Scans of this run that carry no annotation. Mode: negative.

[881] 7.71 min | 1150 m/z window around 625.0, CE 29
mz,intensity
159.89,100
196.92,87
116.93,81
274.89,68
214.93,60
177.90,57
178.90,42
154.96,41
218.90,35
136.95,35
154.95,30
99.93,28
115.92,22
99.92,21

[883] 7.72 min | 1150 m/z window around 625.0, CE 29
mz,intensity
159.89,100
196.91,97
116.93,85
196.92,83
214.92,74
177.90,69
274.89,63
274.90,63
154.96,44
178.91,39
218.90,33
99.93,32
154.95,31
136.95,30

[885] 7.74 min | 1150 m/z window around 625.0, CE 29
mz,intensity
159.89,100
196.92,99
116.93,89
274.89,77
214.92,75
177.90,55
154.96,52
178.90,41
218.90,41
99.93,40
136.95,34
154.95,30
176.90,24
236.91,21

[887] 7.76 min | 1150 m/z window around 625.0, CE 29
mz,intensity
159.89,100
196.91,89
214.92,78
274.89,73
116.93,71
177.90,52
178.90,50
154.96,42
218.90,41
154.95,39
136.95,37
99.93,28
276.89,18
236.91,18

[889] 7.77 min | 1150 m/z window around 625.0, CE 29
mz,intensity
159.89,100
196.91,85
116.93,76
214.93,73
274.89,71
177.90,50
178.90,42
136.95,37
154.96,36
99.93,34
218.90,32
154.95,25
236.91,20
176.89,19

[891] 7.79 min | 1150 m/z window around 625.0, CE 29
mz,intensity
159.89,100
196.91,77
116.93,73
274.89,67
214.92,60
177.90,51
154.96,42
178.90,37
136.95,29
218.90,29
154.95,26
99.93,24
76.97,19
115.92,17

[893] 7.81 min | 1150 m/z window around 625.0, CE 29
mz,intensity
159.89,100
196.91,95
116.93,77
214.92,77
274.89,71
177.90,59
178.90,44
218.90,41
154.96,40
136.95,31
99.93,30
154.95,29
236.91,26
76.97,24

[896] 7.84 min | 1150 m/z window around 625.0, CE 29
mz,intensity
159.89,100
196.92,98
274.89,95
116.93,87
214.93,81
177.90,61
178.91,60
154.96,54
218.90,48
154.95,47
136.95,46
99.93,46
115.92,25
160.89,23

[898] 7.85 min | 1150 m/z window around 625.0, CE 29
mz,intensity
159.89,100
196.92,99
274.89,90
214.92,84
116.93,83
177.90,63
154.96,54
178.90,53
136.95,46
218.90,45
99.93,39
154.96,28
236.91,26
154.95,25

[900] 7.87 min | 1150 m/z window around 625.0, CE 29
mz,intensity
159.89,100
196.92,98
214.93,82
274.89,81
116.93,70
154.96,56
177.90,54
178.90,51
136.95,41
99.93,38
218.90,36
236.91,28
176.89,28
160.89,20

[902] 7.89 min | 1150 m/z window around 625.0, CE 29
mz,intensity
159.89,100
274.89,91
196.92,89
214.92,71
116.93,71
177.90,61
154.96,52
218.90,44
154.95,43
178.90,43
99.93,39
136.95,39
236.91,29
115.92,24

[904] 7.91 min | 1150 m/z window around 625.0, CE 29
mz,intensity
196.91,100
159.89,96
214.92,90
274.89,86
116.93,78
177.90,62
154.96,55
178.91,45
154.95,43
218.90,37
99.93,36
136.95,35
115.92,28
236.91,24

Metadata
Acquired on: Waters Xevo-G2-XS
Preparation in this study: Sorted 5x10^5 macrophages extracted with methanol, dried, reconstituted in water; UPLC BEH C18, ammonium hydroxide water/acetonitrile gradient; Xevo G2-XS QTof, negative mode; Progenesis QI.
Method: reversed phase C18, negative mode, Xevo G2-XS
Run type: pooled QC
This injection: material: Macrophages; chromatography: Reversed phase; Acquity BEH C8 (100 x 2.1mm, 1.7um)
Study: Multiomics Analyses Reveal the Central Role of Pentose Phosphate Pathway in Resident Thymic Macrophages to Cope with Efferocytosis-Associated Stress
Accession: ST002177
